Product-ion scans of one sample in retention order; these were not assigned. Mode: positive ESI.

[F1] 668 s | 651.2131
|MZ|Height|
|:---|:---|
|337.1029|69|
|648.1016|876|
|648.4356|1000|
|648.7700|654|
|649.1044|295|
|649.4379|109|

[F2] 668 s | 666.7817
|MZ|Height|
|:---|:---|
|90.9765|82|
|158.9628|113|
|226.9492|259|
|642.5217|103|
|642.6870|95|
|648.1010|1000|
|648.4346|972|
|648.7716|471|
|649.1028|153|
|651.7558|99|
|651.9628|199|
|652.1629|172|
|652.3588|78|
|657.3605|76|
|663.4522|211|
|664.3741|85|
|664.4629|117|
|664.5283|219|
|664.7023|181|
|664.8713|90|
|665.0392|69|
|666.7778|522|

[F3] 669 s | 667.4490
|MZ|Height|
|:---|:---|
|158.9667|15|
|226.9502|27|
|643.3568|12|
|648.1018|144|
|648.4365|128|
|648.7735|59|
|649.0974|22|
|651.7651|20|
|651.9627|28|
|652.1622|29|
|652.3666|24|
|652.5617|15|
|657.1968|16|
|657.3659|11|
|657.5381|12|
|664.4599|18|
|664.5389|23|
|664.7062|12|
|664.8693|12|
|665.0401|11|
|665.8657|16|
|667.4490|1000|

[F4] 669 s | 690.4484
|MZ|Height|
|:---|:---|
|158.9638|133|
|216.9200|230|
|226.9511|435|
|648.0994|151|
|648.4357|129|
|660.7668|164|
|666.7789|137|
|667.4474|956|
|667.7847|1000|
|668.1177|543|
|668.4544|303|
|668.7837|184|
|678.1754|218|
|678.3838|193|
|678.5701|239|
|678.7792|130|
|686.9868|286|
|687.1833|556|
|687.3817|652|
|687.5882|359|
|687.7825|240|
|687.8774|150|

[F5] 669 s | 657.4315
|MZ|Height|
|:---|:---|
|90.9771|117|
|216.9225|126|
|226.9501|282|
|389.2532|119|
|505.3278|108|
|634.3475|123|
|635.1869|96|
|635.3522|138|
|635.5142|107|
|642.6977|104|
|642.9490|192|
|643.0280|134|
|643.1568|436|
|643.3547|325|
|650.0291|137|
|653.7602|106|
|654.8631|124|
|655.1161|211|
|655.3483|244|
|657.4338|1000|

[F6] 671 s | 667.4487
|MZ|Height|
|:---|:---|
|226.9505|17|
|389.2458|7|
|409.2656|6|
|438.2874|7|
|447.2904|7|
|642.5209|6|
|648.1024|41|
|648.4363|33|
|648.7713|16|
|649.1060|10|
|651.7578|10|
|651.9651|12|
|652.1591|15|
|652.3679|10|
|657.1933|6|
|664.3701|9|
|664.4323|6|
|664.4699|10|
|664.5366|7|
|664.7043|9|
|664.8723|10|
|667.4493|1000|

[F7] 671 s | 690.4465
|MZ|Height|
|:---|:---|
|158.9639|85|
|216.9229|98|
|226.9508|178|
|667.1098|58|
|667.4493|913|
|667.7831|1000|
|668.1201|516|
|668.4536|315|
|668.7881|104|
|678.1838|65|
|678.3779|191|
|678.5808|95|
|678.7791|65|
|686.9822|137|
|687.1837|364|
|687.3842|338|
|687.5872|146|
|687.7861|117|
|687.8855|74|
|687.9854|55|
|688.1276|69|
|688.3920|57|

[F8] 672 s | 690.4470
|MZ|Height|
|:---|:---|
|216.9217|51|
|226.9514|133|
|660.7645|37|
|667.4500|834|
|667.7837|1000|
|668.1189|547|
|668.4532|327|
|668.7885|121|
|669.1233|41|
|678.1785|56|
|678.3790|83|
|678.5798|63|
|678.7808|45|
|679.3771|38|
|686.9855|106|
|687.1841|142|
|687.3854|218|
|687.5859|145|
|687.7902|68|
|687.8799|41|
|688.1295|62|
|688.3839|43|

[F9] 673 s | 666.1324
|MZ|Height|
|:---|:---|
|226.9506|892|
|265.9615|318|
|380.2456|251|
|447.2837|279|
|505.3277|323|
|525.3505|281|
|563.3688|283|
|642.6836|286|
|648.1028|616|
|648.4348|459|
|651.7543|358|
|651.9688|706|
|652.1604|426|
|652.3616|335|
|662.9387|275|
|663.1896|385|
|663.4518|1000|
|663.6849|473|
|664.3698|347|
|664.4628|519|
|664.5367|565|

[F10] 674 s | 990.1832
|MZ|Height|
|:---|:---|
|158.9635|11|
|226.9523|94|
|265.9585|13|
|362.9240|14|
|430.9172|8|
|515.8859|9|
|692.8126|8|
|795.5284|11|
|988.6580|14|
|990.1810|1000|

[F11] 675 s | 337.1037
|MZ|Height|
|:---|:---|
|135.0025|40|
|335.1818|153|
|337.1021|1000|

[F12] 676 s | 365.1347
|MZ|Height|
|:---|:---|
|90.9767|894|
|158.9648|636|
|159.9682|41|
|161.0177|42|
|226.9520|313|
|363.2217|41|
|365.1349|1000|

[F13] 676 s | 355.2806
|MZ|Height|
|:---|:---|
|80.9460|41|
|90.9766|103|
|158.9667|54|
|355.2822|1000|

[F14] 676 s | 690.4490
|MZ|Height|
|:---|:---|
|226.9519|66|
|667.4504|859|
|667.7870|1000|
|668.1203|639|
|668.4544|276|
|668.7883|114|
|678.3770|32|
|686.9845|52|
|687.1834|77|
|687.3857|93|
|687.5868|49|
|687.7841|33|
|687.8783|32|

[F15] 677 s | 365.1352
|MZ|Height|
|:---|:---|
|90.9771|750|
|158.9641|559|
|161.0179|42|
|226.9527|338|
|365.1354|1000|

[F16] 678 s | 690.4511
|MZ|Height|
|:---|:---|
|216.9224|33|
|226.9516|65|
|667.4520|948|
|667.7868|1000|
|668.1207|622|
|668.4548|338|
|668.7889|120|
|678.5833|30|
|686.9810|34|
|687.1353|37|
|687.1876|58|
|687.3849|96|
|687.5864|60|
|687.7953|40|

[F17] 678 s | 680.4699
|MZ|Height|
|:---|:---|
|226.9516|88|
|337.1032|501|
|338.1074|112|
|365.1344|1000|
|366.1379|186|
|389.2505|144|
|438.2891|91|
|447.2924|171|
|496.3292|84|
|505.3315|130|
|525.3491|91|
|563.3727|140|
|621.4173|155|
|669.5756|130|
|669.7708|108|
|677.1296|102|
|677.4449|85|
|678.1788|307|
|678.3817|393|
|678.4397|89|
|678.5819|379|
|678.7814|218|

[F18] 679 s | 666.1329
|MZ|Height|
|:---|:---|
|226.9534|635|
|380.2442|396|
|389.2493|604|
|409.2657|376|
|438.2834|388|
|447.2878|659|
|496.3336|352|
|505.3309|431|
|621.4138|365|
|651.9661|473|
|652.1681|364|
|662.9404|484|
|663.2089|317|
|663.4608|1000|
|663.6840|348|
|664.3781|447|
|664.4702|466|
|664.5420|413|

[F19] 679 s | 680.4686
|MZ|Height|
|:---|:---|
|117.0903|97|
|226.9517|104|
|313.1982|106|
|337.1044|453|
|365.1349|1000|
|366.1384|172|
|389.2478|143|
|409.2625|124|
|447.2922|204|
|496.3287|123|
|505.3312|119|
|563.3715|128|
|621.4128|164|
|669.5661|134|
|669.7736|115|
|677.1195|141|
|677.3797|104|
|677.4564|217|
|678.1832|216|
|678.3832|428|
|678.5806|366|
|678.7832|203|

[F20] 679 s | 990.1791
|MZ|Height|
|:---|:---|
|117.0914|6|
|158.9627|10|
|226.9505|35|
|265.9598|5|
|362.9217|13|
|379.9112|11|
|430.9217|5|
|447.2881|5|
|447.9003|13|
|534.8484|5|
|621.4164|7|
|760.7770|6|
|795.5341|6|
|853.5713|6|
|969.6480|8|
|988.6531|6|
|990.1841|1000|

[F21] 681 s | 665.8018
|MZ|Height|
|:---|:---|
|226.9510|766|
|389.2465|482|
|409.2653|368|
|438.2856|494|
|447.2929|568|
|467.3084|389|
|505.3314|331|
|525.3494|468|
|563.3728|429|
|621.4133|344|
|651.9655|579|
|652.1702|334|
|662.9617|351|
|663.1967|501|
|663.4490|1000|
|663.6938|342|

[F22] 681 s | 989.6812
|MZ|Height|
|:---|:---|
|90.9775|7|
|157.1237|10|
|216.9225|7|
|226.9525|49|
|265.9626|10|
|362.9251|11|
|430.9069|7|
|447.9013|9|
|622.4260|6|
|679.4523|11|
|692.8140|10|
|989.6826|1000|

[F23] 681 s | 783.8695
|MZ|Height|
|:---|:---|
|158.9666|17|
|226.9509|69|
|265.9627|27|
|362.9220|16|
|763.2432|26|
|764.1892|126|
|764.5234|198|
|764.8585|95|
|765.1902|60|
|765.4442|24|
|765.5225|27|
|765.6862|17|
|767.0275|19|
|769.7656|19|
|780.0139|19|
|780.1954|62|
|780.2667|43|
|780.5218|66|
|780.7662|23|
|781.0156|30|
|781.5182|28|
|783.8702|1000|

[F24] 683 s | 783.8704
|MZ|Height|
|:---|:---|
|158.9630|21|
|226.9520|42|
|243.9404|19|
|362.9276|16|
|751.7411|20|
|763.2463|20|
|764.1895|96|
|764.5248|125|
|764.8557|54|
|765.1939|47|
|765.4156|15|
|765.5244|32|
|769.7637|14|
|779.8566|19|
|780.0245|16|
|780.1874|54|
|780.2651|42|
|780.5257|95|
|780.7633|32|
|780.8666|18|
|781.0146|24|
|783.8715|1000|

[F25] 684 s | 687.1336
|MZ|Height|
|:---|:---|
|226.9515|62|
|667.4534|1000|
|667.7885|884|
|668.1224|482|
|668.4575|201|
|668.7935|65|
|669.1245|40|
|669.9787|31|
|685.2029|31|
|685.4312|220|
|687.1349|601|

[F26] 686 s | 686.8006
|MZ|Height|
|:---|:---|
|226.9519|22|
|660.5716|16|
|660.7699|25|
|660.9766|30|
|667.4539|504|
|667.7903|461|
|668.1254|295|
|668.4599|113|
|668.7909|16|
|669.5889|23|
|669.7779|58|
|669.9849|26|
|671.1902|18|
|672.0383|16|
|684.3674|17|
|684.4445|19|
|686.8019|1000|

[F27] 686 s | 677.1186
|MZ|Height|
|:---|:---|
|129.9890|165|
|158.9652|128|
|226.9528|418|
|265.9635|445|
|337.1040|590|
|338.1101|143|
|365.1367|1000|
|366.1391|267|
|447.2940|94|
|496.3280|92|
|563.3765|140|
|660.5687|155|
|660.7756|200|
|660.9746|212|
|661.1729|185|
|661.3679|140|
|664.5377|94|
|664.7105|92|
|673.9436|93|
|674.2035|122|
|674.7078|193|
|677.1220|871|

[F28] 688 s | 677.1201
|MZ|Height|
|:---|:---|
|117.0920|65|
|129.9880|124|
|158.9646|113|
|197.9763|124|
|226.9528|331|
|265.9627|318|
|337.1043|511|
|338.1076|101|
|365.1382|1000|
|366.1416|197|
|380.2537|65|
|505.3304|73|
|621.4139|83|
|660.5763|211|
|660.7739|166|
|660.9758|167|
|661.1777|108|
|661.3855|66|
|674.4513|98|
|674.7053|118|
|675.0502|68|
|677.1262|547|

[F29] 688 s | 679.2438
|MZ|Height|
|:---|:---|
|158.9662|83|
|226.9529|112|
|337.1041|560|
|338.1090|87|
|365.1362|1000|
|366.1384|190|
|389.2490|80|
|447.2894|102|
|621.4109|76|
|660.1845|84|
|661.4512|100|
|664.7003|96|
|664.8839|86|
|665.0490|74|
|669.5809|125|
|669.7753|92|
|669.9847|84|
|676.7869|728|
|676.8792|85|
|677.1215|808|
|677.3950|156|
|677.4530|408|

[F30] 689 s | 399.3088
|MZ|Height|
|:---|:---|
|90.9757|42|
|129.9887|157|
|197.9793|20|
|397.2924|24|
|399.3091|1000|

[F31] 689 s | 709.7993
|MZ|Height|
|:---|:---|
|226.9519|104|
|365.1369|219|
|667.4515|93|
|667.7938|57|
|686.4696|53|
|686.8031|968|
|687.0427|45|
|687.1381|1000|
|687.4711|749|
|687.8066|319|
|688.1405|140|
|688.4755|68|
|695.7939|93|
|695.9945|114|
|696.2003|78|
|696.3943|42|
|706.4777|61|
|706.9692|43|
|707.4805|225|
|707.7181|189|
|707.9711|131|
|708.2181|113|

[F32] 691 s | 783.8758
|MZ|Height|
|:---|:---|
|226.9537|30|
|265.9644|8|
|362.9319|8|
|467.3066|8|
|758.0297|7|
|764.1886|11|
|764.5212|19|
|764.8679|17|
|765.1894|13|
|765.4365|8|
|765.5174|7|
|769.2752|10|
|769.7598|8|
|779.8644|20|
|780.0184|10|
|780.1953|52|
|780.2776|15|
|780.5329|54|
|780.7756|17|
|780.8676|23|
|781.0211|11|
|783.8749|1000|

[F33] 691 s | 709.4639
|MZ|Height|
|:---|:---|
|226.9524|48|
|365.1396|134|
|686.1302|31|
|686.6978|36|
|686.8038|792|
|687.1381|1000|
|687.4714|729|
|687.8049|292|
|688.1417|142|
|695.7913|37|
|695.9932|44|
|696.1918|60|
|696.3972|46|
|696.5980|34|
|706.9686|32|
|707.4868|122|
|707.7230|144|

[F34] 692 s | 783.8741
|MZ|Height|
|:---|:---|
|158.9664|11|
|226.9530|27|
|265.9639|10|
|438.2915|7|
|467.3055|8|
|496.3325|9|
|525.3558|8|
|554.3671|10|
|764.1912|9|
|764.5329|12|
|764.8590|16|
|765.1904|21|
|765.4415|9|
|766.6465|7|
|779.8688|14|
|780.2018|36|
|780.2619|19|
|780.5302|46|
|780.7772|15|
|780.8660|12|
|781.0261|9|
|783.8756|1000|

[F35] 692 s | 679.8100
|MZ|Height|
|:---|:---|
|226.9530|147|
|337.1062|513|
|338.1090|74|
|365.1378|1000|
|366.1409|221|
|409.2690|102|
|438.2903|84|
|447.2952|93|
|467.3067|76|
|496.3337|68|
|657.2097|72|
|669.3731|86|
|669.5770|123|
|669.7762|86|
|669.9882|68|
|676.7816|319|
|677.1260|347|
|677.3834|140|
|677.4542|208|
|677.6332|106|
|677.7839|86|
|678.1822|281|

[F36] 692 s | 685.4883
|MZ|Height|
|:---|:---|
|226.9535|415|
|409.2726|281|
|438.2879|380|
|467.3094|398|
|660.7770|336|
|660.9716|395|
|661.1723|280|
|667.4566|468|
|667.7903|547|
|669.3708|299|
|669.5776|650|
|669.7786|825|
|669.9777|720|
|671.8753|353|
|672.2106|273|
|679.4616|289|
|681.9493|718|
|682.2000|819|
|682.4542|1000|
|682.7039|562|
|683.4043|286|

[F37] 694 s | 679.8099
|MZ|Height|
|:---|:---|
|117.0932|54|
|226.9529|94|
|337.1065|500|
|338.1090|105|
|365.1375|1000|
|366.1402|205|
|380.2461|78|
|409.2670|88|
|438.2929|140|
|447.2986|66|
|467.3087|97|
|467.8104|65|
|496.3272|58|
|651.9670|111|
|669.3812|63|
|669.5844|125|
|676.7913|154|
|676.8893|62|
|677.1303|142|
|677.3807|57|
|677.4578|128|
|678.1803|205|

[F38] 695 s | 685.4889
|MZ|Height|
|:---|:---|
|226.9533|399|
|389.2521|317|
|409.2652|325|
|447.2946|362|
|467.3123|473|
|496.3329|286|
|505.3347|317|
|667.4601|310|
|667.7924|337|
|669.3798|367|
|669.5798|1000|
|669.7759|708|
|669.9822|474|
|671.1967|285|
|672.0446|403|
|679.4639|538|
|681.9431|484|
|682.2062|388|
|682.4528|928|
|682.5717|287|
|683.3878|297|
|683.4275|323|

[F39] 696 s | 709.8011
|MZ|Height|
|:---|:---|
|365.1377|75|
|686.8054|871|
|687.1400|1000|
|687.4730|610|
|687.8083|294|
|688.1410|123|
|688.4744|32|
|707.4837|81|
|707.7221|90|
|707.9727|73|
|708.2188|41|

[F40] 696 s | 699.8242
|MZ|Height|
|:---|:---|
|158.9661|211|
|226.9535|1000|
|294.9401|63|
|362.9279|139|
|389.2502|93|
|409.2710|71|
|430.9156|77|
|447.2944|128|
|467.3131|74|
|505.3342|98|
|621.4214|96|
|679.4633|117|
|687.3951|105|
|687.5928|82|
|696.1976|132|
|696.3931|108|
|696.4694|200|
|696.5973|69|
|696.7159|217|
|696.8021|77|
|696.9643|177|
|697.2073|76|

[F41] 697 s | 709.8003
|MZ|Height|
|:---|:---|
|365.1391|81|
|686.8065|917|
|687.1403|1000|
|687.4745|768|
|687.8084|333|
|688.1422|123|
|688.4736|45|
|706.1495|40|
|706.4924|33|
|707.4818|78|
|707.7243|55|
|707.9738|44|
|708.2209|51|

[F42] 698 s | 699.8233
|MZ|Height|
|:---|:---|
|158.9660|171|
|226.9532|1000|
|362.9278|123|
|389.2526|104|
|409.2692|80|
|438.2909|85|
|447.2945|100|
|467.3092|87|
|505.3368|101|
|563.3783|86|
|621.4182|88|
|679.4612|159|
|687.1958|99|
|687.4022|94|
|696.2010|97|
|696.3954|90|
|696.4695|244|
|696.7131|184|
|696.8021|155|
|696.9761|116|
|697.1414|72|
|697.2112|126|

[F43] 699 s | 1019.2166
|MZ|Height|
|:---|:---|
|158.9662|33|
|226.9535|87|
|265.9662|23|
|362.9300|31|
|430.9206|19|
|1019.2165|1000|

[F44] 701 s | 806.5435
|MZ|Height|
|:---|:---|
|158.9652|42|
|226.9541|280|
|265.9671|158|
|362.9297|36|
|401.9392|43|
|430.9215|38|
|783.5445|917|
|783.6664|31|
|783.8786|1000|
|784.2146|745|
|784.5497|423|
|784.8831|218|
|785.2148|68|
|787.2010|36|
|788.2716|63|
|788.5131|60|
|788.7771|33|
|802.8911|77|
|803.2204|81|
|803.5574|36|
|803.8983|57|

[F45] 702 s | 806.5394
|MZ|Height|
|:---|:---|
|158.9661|57|
|226.9540|245|
|265.9655|137|
|362.9272|53|
|401.9385|34|
|430.9174|38|
|783.5428|957|
|783.8771|1000|
|784.2126|770|
|784.5490|435|
|784.8817|196|
|785.2131|88|
|787.2006|48|
|788.2711|46|
|788.5283|51|
|802.8885|55|
|803.2218|91|
|803.5577|73|
|803.8936|45|

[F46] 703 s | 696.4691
|MZ|Height|
|:---|:---|
|158.9664|237|
|216.9235|161|
|226.9533|476|
|351.2289|129|
|389.2526|248|
|409.2690|262|
|409.7724|132|
|438.2931|247|
|447.2948|258|
|467.3112|240|
|496.3346|170|
|505.3354|208|
|525.3602|143|
|563.3753|173|
|621.4213|271|
|669.7816|139|
|679.4638|360|
|686.9938|167|
|687.1912|133|
|687.3978|153|
|693.9095|132|
|696.4677|1000|

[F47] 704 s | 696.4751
|MZ|Height|
|:---|:---|
|158.9646|183|
|216.9264|157|
|218.9230|186|
|226.9543|660|
|371.2430|142|
|380.2530|174|
|389.2561|217|
|409.2705|149|
|438.2966|200|
|447.2946|275|
|467.3143|230|
|496.3469|143|
|505.3334|200|
|525.3633|158|
|563.3783|272|
|621.4251|224|
|679.4611|309|
|687.1979|195|
|687.4049|126|
|693.4671|160|
|694.0648|155|
|696.4714|1000|

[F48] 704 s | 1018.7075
|MZ|Height|
|:---|:---|
|90.9776|20|
|158.9661|68|
|226.9545|224|
|265.9652|29|
|362.9330|64|
|430.9151|33|
|634.8883|27|
|1018.7127|1000|

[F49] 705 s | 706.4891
|MZ|Height|
|:---|:---|
|90.9779|38|
|158.9668|136|
|226.9540|456|
|362.9297|42|
|365.1391|101|
|678.5850|30|
|686.8087|938|
|687.1426|1000|
|687.4782|535|
|687.8121|201|
|688.1434|86|
|688.4682|33|
|696.0043|40|
|696.1985|31|
|704.6044|69|
|704.8055|151|
|706.4891|982|

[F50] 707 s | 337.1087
|MZ|Height|
|:---|:---|
|335.1815|82|
|337.1087|1000|

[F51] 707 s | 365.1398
|MZ|Height|
|:---|:---|
|90.9778|1000|
|158.9670|877|
|161.0218|46|
|226.9549|292|
|243.1004|65|
|363.1669|55|
|365.1390|928|

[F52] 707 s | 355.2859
|MZ|Height|
|:---|:---|
|80.9471|41|
|90.9796|131|
|216.9236|66|
|355.2864|1000|

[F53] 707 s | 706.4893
|MZ|Height|
|:---|:---|
|90.9786|15|
|158.9660|59|
|226.9550|242|
|227.9591|13|
|294.9426|16|
|362.9282|28|
|365.1410|47|
|678.1896|14|
|678.3926|14|
|686.7220|14|
|686.8092|337|
|687.0750|14|
|687.1448|330|
|687.4762|162|
|687.8138|67|
|688.1467|35|
|688.4777|14|
|688.7175|17|
|696.0043|22|
|704.6031|36|
|704.8071|74|
|706.4911|1000|

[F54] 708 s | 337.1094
|MZ|Height|
|:---|:---|
|132.9879|49|
|335.1796|51|
|337.1094|1000|

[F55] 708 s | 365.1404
|MZ|Height|
|:---|:---|
|90.9780|945|
|105.0348|55|
|158.9678|756|
|226.9546|368|
|243.1050|89|
|365.1403|1000|

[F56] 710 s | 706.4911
|MZ|Height|
|:---|:---|
|90.9787|17|
|158.9674|37|
|226.9551|136|
|294.9414|10|
|362.9313|11|
|365.1422|30|
|438.2906|10|
|678.3940|8|
|678.5905|11|
|686.8084|87|
|687.1447|100|
|687.4805|56|
|687.8141|22|
|688.1492|9|
|695.8001|11|
|696.0039|16|
|696.2003|11|
|696.4016|12|
|704.6109|25|
|704.7414|8|
|704.8085|38|
|706.4919|1000|

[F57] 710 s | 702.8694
|MZ|Height|
|:---|:---|
|90.9786|112|
|158.9679|296|
|226.9550|1000|
|227.9594|42|
|294.9402|48|
|362.9323|139|
|365.1431|81|
|409.2678|45|
|430.9199|44|
|467.3149|52|
|685.4595|37|
|686.9985|57|
|687.1952|99|
|687.4008|88|
|687.5923|63|
|687.8018|42|
|699.3906|43|
|699.4850|43|
|699.7299|105|
|699.9802|89|
|700.2312|101|
|700.4783|50|

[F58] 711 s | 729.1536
|MZ|Height|
|:---|:---|
|226.9555|79|
|265.9656|40|
|686.8056|49|
|687.1443|59|
|705.8229|34|
|706.1569|846|
|706.4926|1000|
|706.8277|552|
|707.1604|343|
|707.4944|111|
|707.8298|40|
|710.9787|33|
|713.4112|61|
|713.6146|108|
|713.8093|107|
|714.0087|39|
|725.4974|36|
|725.5976|45|
|725.9839|47|
|726.4933|31|
|726.5922|42|
|727.4333|31|

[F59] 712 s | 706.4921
|MZ|Height|
|:---|:---|
|90.9791|8|
|158.9679|26|
|226.9549|73|
|362.9304|5|
|365.1418|23|
|678.1899|6|
|686.8105|33|
|687.1458|43|
|687.4789|22|
|687.8101|6|
|696.0015|6|
|696.2008|8|
|704.6041|13|
|704.8074|28|
|706.4929|1000|

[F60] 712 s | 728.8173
|MZ|Height|
|:---|:---|
|226.9547|84|
|704.8040|38|
|706.1580|674|
|706.4925|1000|
|706.8267|649|
|707.1620|396|
|707.4964|95|
|707.8319|53|
|711.2348|40|
|711.4785|37|
|713.6089|76|
|713.8134|51|
|714.0176|35|
|725.2419|33|
|725.4933|49|
|725.5950|47|

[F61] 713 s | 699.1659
|MZ|Height|
|:---|:---|
|90.9782|81|
|158.9678|281|
|226.9547|1000|
|294.9425|77|
|362.9315|131|
|380.2573|63|
|430.9232|76|
|447.2983|69|
|687.1971|55|
|687.4025|125|
|695.8048|109|
|696.0046|216|
|696.1500|83|
|696.2058|202|
|696.4048|105|
|696.4739|191|
|696.6101|82|
|696.7205|229|
|696.8123|83|
|696.9677|207|
|697.2202|106|
|697.4782|89|

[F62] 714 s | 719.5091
|MZ|Height|
|:---|:---|
|158.9674|207|
|226.9551|1000|
|389.2585|218|
|409.2751|208|
|409.7741|179|
|438.2942|160|
|438.7940|196|
|447.3042|407|
|467.3172|221|
|505.3453|253|
|525.3566|166|
|563.3836|279|
|621.4218|306|
|679.4713|264|
|696.1996|165|
|704.6041|180|
|704.8113|245|
|705.0124|343|
|705.2097|225|
|716.1542|162|
|716.4927|176|
|717.4918|201|

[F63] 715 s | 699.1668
|MZ|Height|
|:---|:---|
|90.9800|92|
|158.9666|258|
|226.9565|1000|
|362.9338|118|
|430.9224|75|
|438.2972|109|
|467.3169|73|
|496.3375|73|
|669.3912|75|
|687.2019|90|
|687.3970|87|
|687.5951|76|
|695.8044|146|
|695.9997|176|
|696.2054|196|
|696.4062|158|
|696.4697|119|
|696.6063|84|
|696.7215|214|
|696.9714|174|
|697.2190|78|
|697.4751|80|

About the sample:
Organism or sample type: Homo sapiens
Mass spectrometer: impact
Method: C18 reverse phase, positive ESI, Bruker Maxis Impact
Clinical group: type 1 diabetes
Extract: methanol-water (1:1)
Material: feces
Study: SEED Grants - - Fecal
